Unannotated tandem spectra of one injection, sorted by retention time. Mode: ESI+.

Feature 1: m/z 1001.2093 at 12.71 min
strong (>30%): 133.8317 226.9451 226.9904 236.9293 261.9781 263.2521 294.9248 306.8886 309.0926 322.8934 360.0252 362.9211 416.8780 456.8361 524.7964 642.5077 708.1703 849.4431 1001.2088
medium (5-30%): 158.9666 176.9354 197.9722 227.9632 243.9439 299.1351 317.8881 364.9399 388.8465 454.8347 458.8633 460.1901 515.8890 575.2031 666.5764 887.0387 982.1581

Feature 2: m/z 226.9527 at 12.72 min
strong (>30%): 103.0485 114.9612 117.0620 135.0895 154.0491 168.0848 182.0980 184.1127 186.1272 196.0614 198.1178 199.1304 209.1105 209.1710 210.1107 225.1361
medium (5-30%): 118.9712 195.1178 201.0449 212.1319

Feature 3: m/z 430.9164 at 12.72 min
strong (>30%): 110.1514 158.9635 243.0650 283.0880 311.2854 391.1894 398.0887 429.2778 429.3232
medium (5-30%): 194.9955 225.9720 428.4493
weak (<5%): 393.2864

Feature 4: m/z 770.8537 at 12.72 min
strong (>30%): 158.9663 226.9496 362.9220
medium (5-30%): 159.9719 174.9344 186.1218 227.9548 228.9557 230.9507 239.0448 281.7868 294.8853 294.9412 295.9526 327.0230 336.9226 342.2075 345.2370 348.0606 353.0055 363.9331 364.9286 367.1219 427.8728 430.9235 476.3273 494.1131 605.4874 685.8915 702.5831 705.3766 722.5645 733.5520 768.5178 768.7219 769.0530

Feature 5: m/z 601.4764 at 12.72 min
strong (>30%): 151.0256 158.9602 162.9027 164.9860 179.0047 180.0006 180.9781 194.9965 197.0100 197.2420 198.9844 210.9899 212.9994 214.9832 226.9509 228.9988 230.0049 263.0810 295.3093 329.1572 362.9326 496.6736 533.8309 598.3874 598.8939
medium (5-30%): 129.9938 133.9814 181.9342 195.9951 196.9793 228.9557 237.8554 357.2211 479.4774 565.1335 599.6149

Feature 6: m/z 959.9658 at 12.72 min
strong (>30%): 129.9870 158.9676 226.9459 228.9617 265.9684 268.9206 277.9777 294.9332 321.8535 331.0520 352.9008 362.9179 368.8705 402.9362 404.9122 430.9165 435.8969 437.1860 469.9245 472.8889 497.2326 499.4586 499.9124 536.8057 608.8762 634.8674 676.8932 686.2564 744.8560 770.3617 874.0222 879.5325 895.5784 925.1276 957.1514 957.6292

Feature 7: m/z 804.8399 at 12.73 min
strong (>30%): 158.9621 226.9506 598.8841
medium (5-30%): 174.9397 207.0721 257.0278 265.1673 265.9636 288.0860 306.8886 329.2393 331.2693 362.8594 362.9246 371.9349 388.8860 396.2444 430.9123 465.2249 475.4026 488.9548 492.1949 495.8799 499.3073 634.8774 635.3238 649.4278 703.0263 733.5164 733.5682 735.4183 739.5531 760.8730 783.3758 802.5712 804.8508

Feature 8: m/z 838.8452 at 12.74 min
strong (>30%): 158.9635 226.9511 362.9297
medium (5-30%): 155.0687 171.9567 184.8615 200.9451 218.9283 226.8557 228.9536 265.9659 294.9421 310.3750 334.8365 356.9206 363.9107 366.8935 387.0557 409.1610 420.8826 425.9322 430.9229 486.2832 498.8928 498.9266 499.8987 518.1025 525.8280 526.1202 689.4987 751.4875 764.5236 771.6612 818.6537
weak (<5%): 809.6356 836.5703

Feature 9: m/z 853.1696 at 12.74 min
strong (>30%): 158.9589 189.7700 200.9012 226.9534 320.9547 376.9574 379.9129 446.8355 447.8922
medium (5-30%): 172.1214 178.9987 239.9568 243.9360 279.7328 310.9093 311.9302 333.2069 362.9301 378.9117 430.9085 431.9173 449.2031 461.5665 473.1275 522.0422 525.9421 545.9290 563.9464 655.9369 673.4290 679.2676 719.3107 781.4670 807.9545 817.9079 837.6633

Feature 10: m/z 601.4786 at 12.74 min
strong (>30%): 128.9454 129.9871 130.0098 134.9855 142.0332 158.9628 162.0505 164.9645 165.9860 178.9481 179.0032 179.9986 180.9801 194.9967 196.9737 197.0159 198.0063 199.9995 210.9940 213.0084 214.0001 214.9857 226.9514 229.0011 249.0720 309.1035 596.9041 598.3929 598.9091
medium (5-30%): 164.9836 198.9874 212.0190 252.1784 301.0800 377.0424 414.3263

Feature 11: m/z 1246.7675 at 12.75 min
strong (>30%): 158.9604 226.9527 362.9252 430.9277 566.8851 702.8875 986.3366
medium (5-30%): 123.9968 129.9871 143.0669 145.0160 234.9790 242.9287 265.9722 278.8879 363.9216 379.8611 379.8999 398.8321 422.2189 446.8860 451.1710 498.8926 503.2962 537.9191 567.8881 591.6591 634.8643 701.9720 702.8358 719.9087 743.4615 770.7216 974.7800 1075.7744 1201.5654

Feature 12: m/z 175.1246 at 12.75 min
strong (>30%): 99.9507 103.9740 118.0570 119.0017 119.0582 131.0558 143.0692 146.0749 146.1017 155.0761 158.1347 159.0907 160.0969 162.1164 173.1125
medium (5-30%): 145.0805 155.9324 160.1307

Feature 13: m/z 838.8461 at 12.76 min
strong (>30%): 158.9653 226.9518 362.9281 430.9237
medium (5-30%): 159.9695 176.0842 193.1795 198.2245 225.0666 227.9531 265.9743 271.0170 289.8862 300.0379 340.8947 361.8784 364.9314 401.9384 431.9225 498.8955 528.3411 550.2342 556.6911 563.8093 566.9090 636.9056 690.8476 728.4943 757.4627 765.4592 784.5523 809.0522 818.8984 837.1843 837.1923 837.2156

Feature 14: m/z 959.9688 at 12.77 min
strong (>30%): 198.9537 226.9494 227.9602 242.9225 306.8993 362.9185 384.3156 416.2284 431.9247 465.2339 579.3496 674.7930 703.8610 870.8778 896.0488
medium (5-30%): 158.9629 199.9741 216.9217 265.9671 304.9881 348.8857 374.8697 401.9344 408.9355 417.8990 430.9100 437.1780 467.2193 488.8892 503.2068 566.8752 676.8730 697.5283 799.5526 934.9552 956.7274

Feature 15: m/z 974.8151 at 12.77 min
strong (>30%): 158.9635 226.9511 362.9301
medium (5-30%): 166.0886 226.7987 252.8665 265.9713 294.9329 296.1618 430.9204 431.9090 448.8909 465.2382 491.0832 495.9867 498.8631 498.9103 498.9281 499.9128 517.3597 531.2455 533.2107 555.0393 564.8494 566.8758 566.9133 631.5624 709.4639 735.4783 769.5229 770.8627 802.7129 818.0557 867.6094 894.6671 931.8419

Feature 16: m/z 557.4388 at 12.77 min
strong (>30%): 554.8688 557.4399
medium (5-30%): 128.9476 158.9692 173.1072 174.9793 226.9606 250.0246 298.9185 305.1515 357.1442 363.1744 375.1626 464.2770 555.4286

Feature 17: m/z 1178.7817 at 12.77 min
strong (>30%): 226.9527 362.9281 430.9080 566.8911
medium (5-30%): 135.0040 158.9666 197.9612 221.9690 242.9252 265.9633 281.9240 289.2529 294.9505 331.6827 346.2365 352.9011 364.9441 388.2665 401.9424 427.9596 441.2491 462.0069 511.0323 538.3705 539.9788 551.2057 567.8713 569.7416 585.3822 634.8892 702.8568 754.9506 811.8342 837.7784 1058.0526 1173.9637

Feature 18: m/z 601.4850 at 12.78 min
strong (>30%): 158.9612 165.9834 178.9747 178.9989 180.0049 181.9864 194.9915 195.0138 196.9780 197.0109 198.9920 199.0127 199.9966 210.9921 214.9891 215.0078 226.9518 229.0006 265.0805 281.1146 453.2024 598.3903
medium (5-30%): 120.8871 166.9875 188.0357 196.0002 212.0016 213.0142 229.9931 264.0862 281.0792 349.1981 353.0731 365.1304 435.2762 459.1920

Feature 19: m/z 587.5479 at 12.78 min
strong (>30%): 129.9871 197.9808 200.9576 226.9696 230.9025 230.9267 268.8751 318.8615 366.9010 419.0227 435.2783 544.0563 554.3621 584.4195 584.8863 585.3348 585.3870 585.5325 587.5495
medium (5-30%): 293.7315 364.1651 482.2580 487.8116 489.3734 502.5016 502.8407 531.2776 557.4145 557.8093 580.4472

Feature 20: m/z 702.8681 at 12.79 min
strong (>30%): 226.9507
medium (5-30%): 118.8713 137.9637 155.1775 158.9665 160.9702 174.9369 198.9647 200.9573 224.8901 226.8733 227.9595 246.1309 265.9650 283.0342 294.9330 296.8982 329.2328 353.3307 362.9240 363.9255 365.0386 368.2284 404.9160 430.9061 432.9141 439.1480 449.2961 494.8475 497.1657 497.3211 499.3767 596.0621 666.4116 666.9204 700.8113

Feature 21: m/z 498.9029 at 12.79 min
strong (>30%): 158.9642 226.9512
medium (5-30%): 159.9592 167.9841 184.0719 184.8844 197.9721 221.9894 227.0532 234.0220 251.7708 289.8960 441.1941 453.2568 457.2827 475.4847 482.3491 496.3318 496.4826 497.0992 497.2101 497.3433 497.3921
weak (<5%): 477.4615

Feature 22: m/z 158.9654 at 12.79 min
strong (>30%): 122.1155 131.0615 133.1004 145.0788 146.0898
medium (5-30%): 118.0654 144.9200

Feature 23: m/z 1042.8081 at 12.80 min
strong (>30%): 226.9522 362.9227 430.9151 498.8963
medium (5-30%): 158.9663 159.9693 191.0303 201.7905 216.9241 224.0939 225.9420 245.7969 265.9573 279.2199 294.9396 301.2039 320.8686 336.9261 363.9291 366.1918 371.9270 445.9391 457.7382 465.2032 470.9430 498.1692 510.7976 566.8861 568.9002 587.8301 631.8016 634.8690 702.8782 813.6034 838.8333 977.6159

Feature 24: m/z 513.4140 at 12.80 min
strong (>30%): 513.4065
medium (5-30%): 105.0012 128.9497 158.9716 159.0919 159.1597 173.1253 176.0760 255.2439 271.1313 283.8216 290.8049 311.1218 371.1636 414.3904 426.8110 443.2827 452.0669 469.2989 472.1013 479.7736 492.8792 509.3457 511.3995 511.7607
weak (<5%): 218.8219 299.9065 494.4845

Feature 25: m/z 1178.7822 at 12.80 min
strong (>30%): 226.9533 362.9307
medium (5-30%): 129.9869 226.8314 294.9330 296.9908 333.9298 352.9080 367.1941 401.9298 430.8170 430.9049 431.9373 469.9286 481.0430 486.9014 498.9013 499.9299 529.9473 538.3942 539.2475 548.2557 566.8803 567.8801 567.9323 634.8649 667.1157 702.8544 753.0695 770.8419 784.7853 828.7286 845.6302 880.7956 906.8095 975.8245

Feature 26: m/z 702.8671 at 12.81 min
strong (>30%): 158.9644 226.9525
medium (5-30%): 105.0543 114.0813 126.0998 129.9846 138.1836 159.9624 168.1338 182.8588 184.8911 231.0474 246.9185 251.0577 265.9651 293.2129 294.9362 305.2242 329.2294 347.8712 371.2370 375.9413 379.9227 427.8521 429.3025 430.9063 434.8835 449.2700 634.9224 653.6239 655.4009 671.4102 672.2820 682.7206 700.0004 701.3596

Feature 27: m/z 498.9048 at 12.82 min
strong (>30%): 122.0166 156.1435 158.9657 184.8883 208.0757 226.9556 230.9234 300.9139 371.0602 371.1560 382.8184 429.2983
medium (5-30%): 233.2825 258.1394 333.6826 495.5608 497.3834

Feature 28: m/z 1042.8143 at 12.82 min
strong (>30%): 226.9499
medium (5-30%): 158.9612 175.1477 265.9651 294.9402 295.9423 306.9095 313.2741 320.8652 362.9307 363.9371 364.9095 369.1954 430.9028 437.1859 443.0105 465.2076 498.8980 499.8926 515.9070 566.8818 578.8605 634.9174 639.2025 659.6675 699.7950 702.8717 703.8253 716.8192 734.1450 770.8220 791.4458 864.7851 897.7645 974.8250 976.1108

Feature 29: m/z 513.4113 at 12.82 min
strong (>30%): 158.9590 172.1186 174.9344 184.8829 242.9315 263.9500 265.9716 510.3346 513.4185
medium (5-30%): 187.1033 238.1532 262.8679 274.8011 283.2822 304.2687 316.7961 336.7983 355.7480 364.8373 389.2668 499.8678 508.4569 510.5235 511.3423
weak (<5%): 202.7955

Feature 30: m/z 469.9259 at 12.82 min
strong (>30%): 115.8828 116.0542 129.9995 150.0098 158.9489 216.0662 226.9364 238.9186 242.9501 251.1239 266.0463 286.0458 355.7217 387.0082 401.3795 411.2808 439.1859 462.0193
medium (5-30%): 172.1118

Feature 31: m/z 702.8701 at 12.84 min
strong (>30%): 158.9650 226.9516
medium (5-30%): 129.9916 159.9695 174.9346 179.8331 182.8860 185.8831 194.9873 228.9586 252.8746 265.9817 266.9759 293.9499 294.9301 298.9255 319.2099 323.1048 362.8674 362.8977 362.9314 371.1795 391.1465 474.3751 476.6580 498.8943 524.8245 565.1003 602.1826 620.9189 635.1790 654.0776 670.4727 681.7857 699.9907 701.1391

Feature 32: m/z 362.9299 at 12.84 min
strong (>30%): 158.9605 176.1397 226.9523
medium (5-30%): 322.1360 349.1796

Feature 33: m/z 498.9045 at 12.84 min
strong (>30%): 158.9612
medium (5-30%): 130.8280 159.9645 226.9498 252.8746 429.2906 440.2839 496.4922 497.2598
weak (<5%): 116.0479 231.1960

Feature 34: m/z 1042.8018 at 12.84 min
strong (>30%): 158.9604 226.9536 362.9275 363.9330 430.9105 498.9007
medium (5-30%): 123.8882 242.9318 249.1788 259.1608 265.9604 266.9661 294.9377 300.0725 351.0864 351.8774 401.9025 431.9049 432.8895 467.2581 475.0126 491.2289 495.8754 562.8315 566.8807 567.8888 583.8760 608.8916 628.3754 631.2375 634.8597 646.0093 703.0218 729.3165 807.0609 974.8420

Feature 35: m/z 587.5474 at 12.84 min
strong (>30%): 587.5500
medium (5-30%): 140.9631 158.9667 159.9695 200.9520 226.9456 233.1794 243.9317 246.1001 281.2995 282.2818 302.2035 305.2455 315.1796 334.2395 353.8252 361.1444 397.2715 417.7852 534.1626 539.4240 554.3550 554.8511 555.8275 566.8522 567.4163 571.7150 579.8385 580.4857 584.8864 584.9346 584.9971 585.5457
weak (<5%): 571.6816

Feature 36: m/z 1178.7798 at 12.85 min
strong (>30%): 226.9507 265.9616 362.9311 430.9223
medium (5-30%): 158.9587 207.8951 227.9542 270.9778 294.9299 296.9467 307.1540 333.9449 402.9526 416.8703 458.7572 461.3057 495.3930 498.9066 499.9218 542.8455 554.9785 559.0558 566.9066 567.8715 624.8431 631.8127 634.8615 721.3673 733.9086 768.6675 772.8448 796.7919 812.8385 964.9266 1111.9380 1130.5583

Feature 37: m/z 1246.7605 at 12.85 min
strong (>30%): 226.9535 430.9164 634.8876
medium (5-30%): 106.9457 158.9556 174.9425 216.9010 294.9432 337.0180 353.2115 362.9287 388.8629 404.9006 428.4292 430.7021 432.9148 469.9552 487.2668 498.8543 498.8939 541.2607 548.9372 561.8593 566.8845 606.4336 683.7776 708.8228 712.0853 724.0586 770.9426 796.7638 804.8573 839.6288 906.8469 1044.8485 1244.2697

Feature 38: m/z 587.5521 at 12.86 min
strong (>30%): 158.9691 587.5546
medium (5-30%): 135.0017 137.1399 163.0400 187.0408 197.9639 211.0665 226.9468 244.2109 264.9309 301.2353 330.2596 371.1563 371.1946 372.3075 378.1173 419.3037 451.0693 516.6626 517.0698 520.3562 534.7742 540.4597 551.8085 553.3665 560.1525 584.4271 585.2472 585.3766 585.5532 585.6083
weak (<5%): 295.0273 440.5343

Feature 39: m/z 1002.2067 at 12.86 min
strong (>30%): 158.9618 200.9575 216.9244 226.9457 294.9436 313.9898 320.8654 321.8640 327.2320 329.2440 341.1261 348.2019 352.9047 362.9276 430.9114 453.8974 456.8194 459.8745 498.2586 506.0367 524.9609 558.8531 587.5510 592.8019 641.7112 667.1833 716.0153 727.5002 824.8265 831.4303 898.7852 900.1282 987.6241 999.4559 999.6976 1002.2067

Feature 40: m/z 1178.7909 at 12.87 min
strong (>30%): 226.9500 294.9343 362.9233 430.9179 498.9005 566.8921
medium (5-30%): 197.9863 265.9686 325.1399 329.2296 378.9576 393.3064 430.9621 469.9420 476.8011 483.1499 524.9017 526.4760 566.8282 582.9095 634.9213 700.7804 702.5255 702.8979 739.7104 770.8893 819.2285 902.0101 903.7504 947.9440 975.8442 993.5375 1044.8223 1068.7548 1130.7853 1136.6893

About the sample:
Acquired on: impact
Run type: blank
Data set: Psychotria Plant Extracts
